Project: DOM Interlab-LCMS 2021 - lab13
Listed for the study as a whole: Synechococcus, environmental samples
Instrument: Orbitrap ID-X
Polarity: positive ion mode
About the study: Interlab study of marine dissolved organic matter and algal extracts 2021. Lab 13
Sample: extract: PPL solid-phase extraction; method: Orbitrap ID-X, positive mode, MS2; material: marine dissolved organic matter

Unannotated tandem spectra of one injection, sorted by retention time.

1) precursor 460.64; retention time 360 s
(460.73 15)
(460.69 16)
(460.66 11)
(444.69 4)
(443.69 24)
(443.59 8)
(425.60 12)
(425.57 26)
(411.54 8)
(407.57 12)
(407.54 20)
(397.54 8)
(393.51 11)
(379.51 13)
(365.48 10)
(347.46 9)
(177.29 8)
(161.24 12)
(133.22 28)
(117.17 100)
(89.15 33)

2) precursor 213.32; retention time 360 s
(213.32 20)
(195.29 21)
(177.27 100)
(167.27 7)
(159.24 34)
(149.24 37)
(135.21 7)
(131.22 25)
(121.22 8)
(117.19 17)
(107.19 26)
(105.17 7)
(95.14 20)
(93.16 10)
(91.14 8)
(79.13 7)

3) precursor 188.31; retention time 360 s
(188.36 13)
(174.29 25)
(171.27 7)
(157.24 16)
(156.26 89)
(139.21 67)
(138.23 17)
(128.23 32)
(111.19 64)
(110.21 11)
(95.18 7)
(93.16 12)
(86.18 8)
(83.17 100)
(69.14 35)
(55.11 57)
(55.07 11)

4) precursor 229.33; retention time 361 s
(229.37 26)
(211.31 13)
(195.29 16)
(183.28 28)
(179.25 35)
(177.27 10)
(169.25 14)
(155.22 17)
(151.22 25)
(141.23 11)
(137.20 40)
(123.20 12)
(115.15 11)
(109.17 100)
(107.19 10)
(105.17 20)
(81.15 19)
(55.07 5)

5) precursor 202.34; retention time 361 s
(202.30 4)
(185.30 13)
(167.27 100)
(161.23 6)
(149.24 40)
(139.25 6)
(121.22 19)
(109.17 15)
(107.19 40)
(105.17 5)
(93.16 5)
(81.15 7)

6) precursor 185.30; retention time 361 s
(167.27 82)
(149.24 70)
(139.25 13)
(139.18 9)
(135.18 7)
(131.22 10)
(125.18 11)
(121.22 45)
(111.15 35)
(109.17 51)
(107.19 100)
(105.17 12)
(97.16 12)
(93.16 24)
(85.11 5)
(85.04 14)
(83.13 17)
(81.15 29)
(79.13 33)
(67.12 14)
(55.07 5)

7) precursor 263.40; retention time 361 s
(252.30 5)
(248.37 13)
(248.34 37)
(234.34 16)
(234.31 34)
(225.34 6)
(220.32 10)
(216.28 7)
(207.31 6)
(206.32 11)
(206.29 20)
(204.30 7)
(192.29 29)
(188.26 16)
(182.23 100)
(160.23 6)
(146.85 5)
(134.18 8)
(133.20 6)
(59.11 7)

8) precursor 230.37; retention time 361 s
(230.37 5)
(213.32 33)
(195.29 100)
(177.27 41)
(159.24 6)
(149.24 29)
(135.21 7)
(131.22 6)
(107.19 8)
(85.11 5)

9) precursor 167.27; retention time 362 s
(167.27 74)
(167.24 8)
(149.24 52)
(131.22 8)
(125.22 7)
(121.22 27)
(121.18 8)
(109.17 67)
(107.19 100)
(107.16 62)
(105.17 15)
(103.07 4)
(95.14 11)
(93.16 20)
(91.14 10)
(85.04 21)
(81.15 23)
(79.13 34)
(55.07 12)

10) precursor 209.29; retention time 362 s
(209.32 39)
(209.29 37)
(209.25 12)
(194.21 6)
(191.30 45)
(177.23 5)
(167.24 100)
(163.24 29)
(149.24 70)
(149.21 58)
(146.86 6)
(146.85 6)
(135.21 25)
(131.22 17)
(126.11 8)
(121.18 55)
(109.17 18)
(107.19 21)
(107.16 76)
(105.17 18)
(103.07 11)
(95.14 33)
(93.16 32)
(86.05 6)
(85.11 5)
(85.04 45)
(55.07 13)

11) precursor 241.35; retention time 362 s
(241.43 9)
(241.35 14)
(223.32 16)
(209.29 21)
(191.26 11)
(181.27 100)
(181.22 9)
(173.55 16)
(167.24 44)
(163.24 32)
(149.21 18)
(139.21 71)
(135.21 18)
(121.18 24)
(107.19 14)
(107.16 22)
(93.16 11)

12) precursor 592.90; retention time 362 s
(592.84 30)
(576.79 8)
(575.86 9)
(575.80 12)
(575.75 9)
(574.77 7)
(557.72 12)
(554.17 6)
(529.71 9)
(525.67 6)
(370.21 6)
(319.45 7)
(241.85 7)
(235.35 8)
(221.30 7)
(217.23 6)
(196.29 8)
(183.26 8)
(173.54 56)
(159.24 7)
(147.21 12)
(133.22 14)
(116.19 8)
(109.14 6)
(108.85 6)
(103.18 7)
(103.14 100)
(96.50 7)
(95.14 8)
(89.15 12)
(87.13 11)
(86.18 7)

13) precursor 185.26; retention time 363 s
(167.27 62)
(167.20 5)
(153.21 30)
(149.24 48)
(139.18 16)
(135.18 67)
(125.18 41)
(121.22 33)
(111.15 40)
(109.17 41)
(107.19 70)
(107.16 32)
(103.07 6)
(97.16 28)
(95.14 17)
(93.16 18)
(85.11 7)
(85.04 22)
(83.13 21)
(81.15 25)
(79.13 100)
(57.09 21)
(55.07 7)

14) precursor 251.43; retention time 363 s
(118.21 4)
(117.21 5)
(60.11 33)
(59.11 100)
(57.09 7)

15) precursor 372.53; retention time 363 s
(372.62 28)
(372.59 100)
(372.53 7)
(355.49 20)
(337.50 7)
(337.46 28)
(323.43 11)
(319.43 11)
(309.44 12)
(305.40 8)
(295.41 8)
(291.41 11)
(277.38 13)
(263.39 7)
(259.35 8)
(231.33 8)

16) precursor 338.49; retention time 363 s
(338.60 9)
(338.57 100)
(338.53 28)
(338.49 37)
(338.46 17)
(321.45 11)
(320.47 17)
(320.43 10)
(307.43 21)
(306.44 9)
(306.40 11)
(303.42 12)
(260.39 12)
(215.32 10)
(195.31 14)
(173.27 10)

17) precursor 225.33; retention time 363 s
(225.34 5)
(207.31 7)
(179.28 9)
(167.24 59)
(165.25 7)
(161.26 8)
(151.23 69)
(147.23 7)
(123.20 4)
(119.20 7)
(111.15 6)
(109.17 5)
(107.16 100)
(105.17 6)
(95.14 38)
(81.11 5)

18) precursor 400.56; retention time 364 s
(385.53 43)
(367.50 100)
(367.47 43)
(353.47 27)
(353.44 16)
(349.47 62)
(339.48 37)
(339.44 33)
(335.44 34)
(335.41 16)
(321.45 48)
(307.42 38)
(303.42 26)
(289.39 40)
(261.37 29)
(199.38 28)
(176.27 62)
(86.18 39)

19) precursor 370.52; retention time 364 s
(370.60 20)
(370.53 100)
(353.51 17)
(353.47 21)
(338.46 10)
(335.48 24)
(335.44 23)
(321.42 13)
(317.45 12)
(307.42 14)
(293.39 10)
(289.43 9)
(289.39 12)
(275.36 10)
(268.40 10)
(261.37 11)

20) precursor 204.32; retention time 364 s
(187.28 20)
(173.25 10)
(169.25 9)
(155.22 6)
(137.20 100)
(109.17 35)
(81.15 15)

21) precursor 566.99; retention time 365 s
(566.99 100)
(549.96 16)
(548.96 32)
(454.80 1)
(453.79 3)
(452.81 2)
(436.77 4)
(435.76 11)
(341.58 3)
(339.61 4)
(323.57 3)
(322.57 12)
(321.58 1)
(228.39 6)
(226.42 3)
(209.37 11)
(173.54 2)
(114.20 9)
(96.18 2)

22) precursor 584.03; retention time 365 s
(567.99 47)
(566.99 100)
(549.97 11)
(548.96 26)
(435.76 9)
(322.57 7)
(209.37 6)

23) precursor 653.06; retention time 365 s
(653.06 34)
(637.02 20)
(636.02 54)
(221.36 7)
(177.29 31)
(175.27 5)
(134.22 6)
(133.22 85)
(131.20 6)
(90.15 5)
(89.15 100)
(87.13 16)

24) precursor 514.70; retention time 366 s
(514.77 20)
(514.73 41)
(514.70 25)
(498.70 18)
(498.66 23)
(497.66 54)
(480.67 27)
(480.63 58)
(479.70 14)
(479.67 69)
(479.63 100)
(465.60 40)
(461.64 48)
(461.60 67)
(451.61 35)
(447.61 28)
(447.57 42)
(433.58 44)
(429.54 38)
(419.55 52)
(419.51 19)
(415.55 33)
(401.52 38)
(373.50 34)
(355.47 26)
(173.55 37)
(127.16 14)

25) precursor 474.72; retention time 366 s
(474.72 17)
(457.68 8)
(440.60 5)
(439.60 8)
(439.56 6)
(421.57 4)
(407.54 4)
(393.54 5)
(393.51 4)
(235.35 5)
(161.24 14)
(147.21 6)
(118.17 6)
(117.17 100)
(103.18 7)
(103.14 50)
(89.15 6)
(87.13 4)

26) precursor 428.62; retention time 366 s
(428.67 13)
(428.62 32)
(411.57 72)
(411.54 50)
(393.54 100)
(393.51 76)
(379.51 34)
(375.52 60)
(365.48 35)
(361.49 30)
(347.49 47)
(347.46 26)
(333.46 35)
(333.43 32)
(319.43 26)
(315.43 32)
(287.41 26)

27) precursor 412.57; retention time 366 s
(412.60 55)
(412.57 75)
(395.56 55)
(395.53 97)
(394.54 37)
(380.51 37)
(377.53 77)
(377.50 100)
(363.47 44)
(359.50 45)
(359.47 35)
(349.47 51)
(331.48 33)
(331.45 43)
(317.42 36)
(173.54 31)

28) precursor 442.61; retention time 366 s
(442.61 32)
(425.60 21)
(425.57 64)
(408.54 22)
(407.57 52)
(407.54 100)
(407.50 11)
(393.51 36)
(389.54 35)
(389.51 40)
(379.51 37)
(375.48 24)
(365.49 20)
(361.49 36)
(347.46 32)
(329.43 23)
(319.43 20)

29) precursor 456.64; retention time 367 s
(456.64 33)
(439.60 62)
(422.57 25)
(421.60 29)
(421.57 100)
(421.53 22)
(407.54 28)
(407.50 9)
(403.57 27)
(403.54 46)
(393.54 38)
(389.51 31)
(375.52 39)
(361.49 28)
(357.49 30)
(343.46 29)
(315.43 19)

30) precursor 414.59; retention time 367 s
(399.56 42)
(399.52 46)
(381.53 83)
(381.50 100)
(367.47 30)
(363.50 70)
(363.47 34)
(353.47 47)
(349.47 32)
(339.44 28)
(335.48 38)
(335.44 46)
(331.45 28)
(321.41 49)
(303.42 31)
(289.36 13)
(275.36 27)

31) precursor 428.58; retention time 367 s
(428.58 35)
(411.57 60)
(411.54 60)
(393.54 100)
(393.51 82)
(379.48 32)
(375.52 59)
(375.48 43)
(365.49 50)
(361.49 34)
(347.49 48)
(347.46 38)
(333.46 33)
(333.43 34)
(329.46 33)
(315.44 30)

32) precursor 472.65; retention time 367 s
(457.68 8)
(457.62 9)
(440.60 8)
(439.60 24)
(439.56 10)
(425.57 8)
(421.60 7)
(421.57 13)
(407.54 10)
(407.50 5)
(393.54 10)
(389.51 7)
(379.51 8)
(375.52 7)
(361.49 9)
(161.24 12)
(117.17 100)
(103.14 45)
(87.13 9)

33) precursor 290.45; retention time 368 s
(290.54 9)
(290.50 100)
(290.46 33)
(290.42 16)
(273.40 7)
(255.38 13)
(237.35 26)
(219.32 13)
(209.32 10)
(205.29 6)
(195.29 9)
(191.30 10)
(177.27 12)
(163.24 5)
(115.15 6)
(113.17 6)
(111.15 8)

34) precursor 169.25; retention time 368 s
(169.25 71)
(151.22 23)
(141.23 24)
(137.20 8)
(127.20 100)
(123.20 17)
(109.17 41)
(99.14 24)
(95.18 5)
(95.14 9)
(85.15 17)
(83.13 5)
(81.15 35)
(79.13 5)
(71.12 17)
(67.12 5)
(55.07 5)

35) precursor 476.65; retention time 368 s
(476.74 15)
(476.70 24)
(476.67 12)
(459.63 5)
(445.60 5)
(441.61 8)
(441.58 10)
(423.58 10)
(423.55 9)
(409.55 5)
(409.52 7)
(405.56 5)
(395.53 6)
(391.53 6)
(391.49 5)
(381.50 6)
(363.50 5)
(363.47 6)
(277.25 100)
(169.20 4)
(150.22 16)
(97.11 31)

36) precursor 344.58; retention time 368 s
(344.58 72)
(344.56 11)
(344.53 6)
(309.44 4)
(128.23 5)
(123.24 20)
(103.20 5)
(102.19 100)
(101.12 5)
(84.16 4)
(81.15 7)
(62.12 5)

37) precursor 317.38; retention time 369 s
(317.54 5)
(317.51 8)
(317.49 16)
(317.46 39)
(317.38 100)
(303.35 7)
(302.34 86)
(300.45 4)
(282.42 4)
(257.37 6)
(239.33 4)
(173.54 6)
(111.15 4)
(109.17 4)
(107.19 5)
(95.18 4)

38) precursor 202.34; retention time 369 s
(202.36 6)
(202.32 5)
(185.30 22)
(167.27 100)
(149.24 21)
(139.25 10)
(138.24 6)
(131.22 8)
(125.22 7)
(121.22 16)
(109.17 13)
(107.19 25)
(93.16 6)
(79.13 5)

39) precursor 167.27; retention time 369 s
(167.27 100)
(167.24 11)
(149.24 51)
(139.21 40)
(131.22 26)
(121.22 23)
(121.10 4)
(111.19 42)
(109.17 72)
(107.19 79)
(103.07 9)
(95.14 16)
(93.16 32)
(91.14 21)
(85.04 40)
(83.17 21)
(81.15 19)
(79.13 32)
(57.02 4)
(55.11 17)
(55.07 66)

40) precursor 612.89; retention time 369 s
(612.86 4)
(216.34 8)
(185.28 10)
(184.28 100)
(142.23 28)
(125.18 13)
(124.20 11)
